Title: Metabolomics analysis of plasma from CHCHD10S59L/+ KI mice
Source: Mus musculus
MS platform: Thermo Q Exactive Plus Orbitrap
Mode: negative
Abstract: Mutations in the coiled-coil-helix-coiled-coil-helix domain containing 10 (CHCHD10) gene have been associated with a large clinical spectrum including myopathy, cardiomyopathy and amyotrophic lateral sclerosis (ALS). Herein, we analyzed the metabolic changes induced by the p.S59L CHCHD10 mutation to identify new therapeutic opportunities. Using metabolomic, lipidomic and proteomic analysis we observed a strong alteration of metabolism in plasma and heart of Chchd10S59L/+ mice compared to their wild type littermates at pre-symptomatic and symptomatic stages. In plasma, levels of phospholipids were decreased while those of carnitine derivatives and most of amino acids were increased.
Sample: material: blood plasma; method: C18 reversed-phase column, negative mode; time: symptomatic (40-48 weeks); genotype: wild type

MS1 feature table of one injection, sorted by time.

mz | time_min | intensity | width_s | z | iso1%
507.198 | 12.25 | 2.8e5 | 3 | 1 | 33
171.102 | 12.25 | 3.1e5 | 14 | 1 | 12
575.186 | 12.25 | 1.7e5 | 3 | 1 | 39
313.203 | 12.26 | 1.5e5 | 4 | - | -
342.265 | 12.27 | 3.6e5 | 3 | 1 | 27
61.987 | 12.28 | 2.6e5 | 83 | - | -
118.926 | 12.29 | 2.3e5 | 2 | - | -
117.918 | 12.30 | 8.5e5 | 7 | - | -
293.213 | 12.30 | 2.3e5 | 4 | 1 | 20
256.192 | 12.30 | 2.3e5 | 4 | - | -
291.197 | 12.30 | 1.2e5 | 4 | - | -
229.181 | 12.30 | 4.0e5 | 3 | 1 | 14
335.223 | 12.31 | 2.7e5 | 6 | 1 | 21
249.032 | 12.31 | 1.8e5 | 9 | - | -
372.248 | 12.32 | 2.2e5 | 4 | - | -
329.197 | 12.32 | 1.7e5 | 4 | - | -
343.249 | 12.33 | 1.2e5 | 7 | - | -
357.229 | 12.33 | 6.9e5 | 4 | 1 | 23
393.227 | 12.33 | 2.5e5 | 4 | 1 | 20
379.211 | 12.33 | 1.9e5 | 5 | 1 | 25
439.211 | 12.33 | 1.9e5 | 3 | - | -
371.244 | 12.34 | 8.7e5 | 5 | - | -
295.228 | 12.34 | 3.0e5 | 3 | 1 | 19
301.239 | 12.35 | 5.5e5 | 3 | 1 | 13
115.933 | 12.35 | 1.4e5 | 2 | - | -
117.918 | 12.36 | 8.5e5 | 3 | - | -
115.907 | 12.36 | 1.6e5 | 3 | - | -
369.227 | 12.36 | 1.3e5 | 2 | - | -
393.250 | 12.38 | 5.0e5 | 3 | 1 | 17
383.242 | 12.38 | 4.4e5 | 3 | 1 | 29
451.230 | 12.38 | 1.9e5 | 3 | 1 | 17
114.933 | 12.38 | 5.1e5 | 10 | - | -
255.197 | 12.38 | 2.8e5 | 7 | - | -
215.165 | 12.38 | 2.3e5 | 11 | - | -
439.133 | 12.38 | 1.5e5 | 18 | - | -
313.239 | 12.39 | 4.7e5 | 6 | - | -
342.265 | 12.39 | 2.5e5 | 3 | 1 | 20
269.155 | 12.39 | 1.7e5 | 3 | - | -
241.181 | 12.40 | 7.1e5 | 4 | 1 | 14
344.281 | 12.40 | 4.5e5 | 4 | 1 | 22
337.200 | 12.40 | 2.0e5 | 7 | 1 | 25
132.922 | 12.40 | 7.4e5 | 4 | - | -
313.182 | 12.40 | 3.0e5 | 3 | 1 | 20
513.245 | 12.40 | 2.6e5 | 3 | 1 | 31
443.165 | 12.40 | 1.7e5 | 2 | 1 | 27
423.276 | 12.40 | 1.3e5 | 3 | 1 | 33
445.258 | 12.41 | 5.9e5 | 3 | 1 | 33
375.177 | 12.41 | 3.3e5 | 3 | 1 | 23
381.169 | 12.41 | 1.6e5 | 3 | 1 | 31
337.239 | 12.41 | 1.4e5 | 5 | - | -
581.233 | 12.41 | 1.3e5 | 3 | - | -
270.216 | 12.42 | 2.4e5 | 5 | - | -
310.239 | 12.42 | 1.7e5 | 3 | - | -
417.229 | 12.43 | 5.9e5 | 3 | - | -
257.212 | 12.43 | 2.5e5 | 4 | - | -
405.188 | 12.43 | 1.3e5 | 3 | - | -
145.050 | 12.43 | 3.6e5 | 21 | - | -
194.924 | 12.43 | 2.3e5 | 146 | - | -
117.918 | 12.44 | 8.3e5 | 1 | - | -
317.213 | 12.45 | 5.3e5 | 2 | 1 | 20
555.216 | 12.45 | 1.4e5 | 3 | - | -
291.161 | 12.45 | 5.0e5 | 5 | 1 | 22
445.150 | 12.46 | 4.6e5 | 22 | 1 | 24
267.197 | 12.46 | 2.9e5 | 5 | 1 | 22
311.180 | 12.46 | 2.2e5 | 20 | - | -
323.223 | 12.46 | 2.0e5 | 5 | 1 | 20
513.137 | 12.46 | 2.8e5 | 17 | - | -
322.887 | 12.46 | 1.4e5 | 66 | - | -
581.125 | 12.46 | 1.2e5 | 17 | - | -
118.926 | 12.47 | 2.9e5 | 12 | - | -
146.960 | 12.47 | 6.5e5 | 59 | - | -
483.306 | 12.48 | 2.1e5 | 4 | - | -
90.932 | 12.49 | 4.0e5 | 138 | - | -
100.925 | 12.49 | 2.7e5 | 94 | - | -
309.102 | 12.49 | 1.9e5 | 9 | - | -
283.192 | 12.49 | 1.6e5 | 3 | - | -
461.214 | 12.49 | 2.5e5 | 4 | 1 | 29
369.228 | 12.49 | 1.5e5 | 5 | - | -
312.255 | 12.49 | 1.4e5 | 3 | - | -
551.294 | 12.49 | 1.2e5 | 4 | - | -
393.227 | 12.50 | 8.2e5 | 3 | - | -
339.216 | 12.51 | 4.7e5 | 7 | 1 | 27
113.988 | 12.51 | 5.7e5 | 49 | - | -
114.933 | 12.51 | 5.3e5 | 8 | - | -
407.204 | 12.51 | 2.1e5 | 7 | - | -
394.230 | 12.52 | 1.9e5 | 3 | - | -
515.288 | 12.52 | 4.3e5 | 7 | 1 | 16
115.907 | 12.53 | 1.9e5 | 3 | - | -
241.145 | 12.53 | 1.5e5 | 3 | - | -
112.972 | 12.53 | 1.4e5 | 4 | - | -
112.996 | 12.53 | 1.3e5 | 1 | - | -
243.160 | 12.54 | 1.8e5 | 5 | - | -
281.213 | 12.55 | 2.4e5 | 3 | - | -
199.170 | 12.55 | 1.4e5 | 3 | - | -
102.956 | 12.55 | 7.3e5 | 264 | - | -
619.290 | 12.55 | 4.5e5 | 35 | 1 | 34
582.273 | 12.55 | 2.3e5 | 7 | 1 | 40
255.197 | 12.55 | 1.8e5 | 4 | - | -
223.110 | 12.55 | 1.5e5 | 9 | - | -
443.302 | 12.56 | 2.1e5 | 8 | 1 | 28
431.203 | 12.56 | 5.3e5 | 4 | 1 | 23
493.174 | 12.56 | 1.3e5 | 2 | - | -
425.186 | 12.57 | 1.3e5 | 3 | - | -
337.239 | 12.57 | 1.9e5 | 3 | 1 | 20
499.191 | 12.57 | 1.7e5 | 4 | 1 | 34
297.208 | 12.58 | 3.3e5 | 3 | 1 | 20
385.260 | 12.58 | 8.1e5 | 4 | 1 | 25
407.242 | 12.58 | 2.0e5 | 4 | 1 | 25
373.224 | 12.61 | 1.7e5 | 2 | 1 | 24
355.250 | 12.62 | 2.1e5 | 5 | 1 | 40
92.928 | 12.62 | 1.7e5 | 154 | - | -
431.244 | 12.62 | 1.3e5 | 3 | 1 | 33
361.200 | 12.62 | 5.6e5 | 8 | 1 | 24
114.933 | 12.62 | 5.6e5 | 5 | - | -
337.200 | 12.62 | 1.6e5 | 3 | - | -
429.188 | 12.63 | 2.7e5 | 7 | 1 | 23
130.983 | 12.63 | 1.4e5 | 4 | - | -
237.100 | 12.63 | 2.2e5 | 11 | - | -
260.917 | 12.64 | 2.5e5 | 140 | - | -
115.907 | 12.64 | 1.5e5 | 2 | - | -
279.128 | 12.65 | 2.6e5 | 18 | - | -
118.926 | 12.65 | 3.5e5 | 11 | - | -
100.932 | 12.66 | 1.6e5 | 33 | - | -
112.997 | 12.66 | 1.3e5 | 2 | - | -
114.933 | 12.67 | 5.1e5 | 1 | - | -
255.197 | 12.67 | 2.0e5 | 5 | 1 | 18
512.269 | 12.67 | 2.3e5 | 9 | - | -
315.254 | 12.68 | 4.2e5 | 4 | 1 | 19
304.084 | 12.68 | 3.1e5 | 11 | - | -
311.185 | 12.68 | 3.0e5 | 2 | 1 | 17
305.189 | 12.71 | 2.5e5 | 3 | - | -
311.223 | 12.71 | 7.1e5 | 5 | 1 | 22
114.933 | 12.71 | 6.1e5 | 5 | - | -
394.976 | 12.71 | 1.3e5 | 6 | - | -
330.900 | 12.71 | 1.7e5 | 117 | - | -
115.907 | 12.72 | 1.5e5 | 2 | - | -
321.205 | 12.74 | 3.8e5 | 3 | 1 | 23
389.193 | 12.74 | 1.3e5 | 3 | 1 | 36
337.200 | 12.75 | 1.7e5 | 3 | - | -
229.181 | 12.75 | 1.9e5 | 13 | - | -
317.053 | 12.75 | 4.3e5 | 3 | 1 | 20
457.318 | 12.75 | 1.3e5 | 4 | - | -
315.057 | 12.76 | 6.5e5 | 3 | - | -
411.216 | 12.76 | 2.7e5 | 3 | 1 | 34
455.204 | 12.76 | 3.6e5 | 2 | 1 | 30
523.191 | 12.76 | 1.3e5 | 3 | - | -
255.197 | 12.77 | 3.7e5 | 3 | 1 | 16
339.216 | 12.78 | 1.9e5 | 3 | 1 | 26
407.204 | 12.78 | 1.3e5 | 4 | - | -
305.189 | 12.79 | 4.1e5 | 3 | 1 | 17
373.177 | 12.79 | 2.8e5 | 4 | - | -
311.202 | 12.79 | 1.8e5 | 3 | 1 | 24
391.287 | 12.80 | 3.3e5 | 3 | 1 | 30
445.260 | 12.80 | 2.1e5 | 3 | 1 | 27
385.260 | 12.81 | 6.4e5 | 4 | 1 | 24
281.143 | 12.82 | 4.0e5 | 12 | - | -
407.242 | 12.82 | 1.7e5 | 3 | 1 | 33
471.333 | 12.83 | 1.5e5 | 4 | 1 | 43
712.840 | 12.83 | 1.5e5 | 5 | - | -
390.875 | 12.83 | 1.3e5 | 4 | - | -
431.203 | 12.86 | 2.8e5 | 5 | 1 | 24
364.219 | 12.86 | 1.6e5 | 5 | - | -
264.161 | 12.86 | 1.6e5 | 4 | - | -
380.109 | 12.86 | 2.1e5 | 2 | 1 | 28
365.231 | 12.87 | 6.6e5 | 5 | 1 | 31
433.219 | 12.87 | 3.1e5 | 3 | 1 | 23
397.114 | 12.87 | 1.6e5 | 4 | - | -
595.290 | 12.87 | 1.4e5 | 28 | - | -
561.271 | 12.87 | 1.4e5 | 2 | - | -
146.923 | 12.87 | 1.4e5 | 3 | - | -
185.118 | 12.88 | 2.2e5 | 16 | - | -
455.317 | 12.88 | 1.8e5 | 3 | 1 | 29
363.216 | 12.88 | 6.4e5 | 5 | - | -
314.234 | 12.88 | 2.2e5 | 3 | 1 | 22
283.228 | 12.89 | 2.9e5 | 7 | - | -
285.244 | 12.90 | 5.6e5 | 4 | 1 | 21
533.091 | 12.90 | 1.3e5 | 3 | - | -
299.096 | 12.90 | 3.2e5 | 3 | 1 | 16
146.960 | 12.91 | 5.5e5 | 1 | - | -
271.228 | 12.91 | 5.6e5 | 3 | 1 | 19
115.907 | 12.91 | 1.8e5 | 5 | - | -
264.128 | 12.91 | 5.2e5 | 8 | - | -
337.200 | 12.92 | 1.4e5 | 3 | - | -
114.933 | 12.93 | 6.7e5 | 14 | - | -
269.213 | 12.93 | 6.8e5 | 3 | 1 | 15
321.244 | 12.93 | 2.7e5 | 3 | 1 | 22
557.163 | 12.93 | 1.5e5 | 17 | - | -
146.923 | 12.94 | 1.4e5 | 7 | - | -
115.932 | 12.94 | 2.5e5 | 2 | - | -
112.997 | 12.94 | 1.7e5 | 3 | - | -
399.276 | 12.95 | 4.4e5 | 4 | 1 | 29
192.928 | 12.95 | 5.4e5 | 192 | - | -
146.960 | 12.96 | 5.7e5 | 3 | - | -
489.176 | 12.96 | 3.2e5 | 28 | - | -
385.260 | 12.98 | 3.3e5 | 4 | 1 | 23
421.188 | 12.99 | 8.7e5 | 26 | - | -
279.164 | 12.99 | 2.2e5 | 22 | - | -
113.988 | 13.00 | 5.7e5 | 14 | - | -
269.086 | 13.00 | 1.4e5 | 7 | - | -
321.148 | 13.00 | 3.7e5 | 11 | - | -
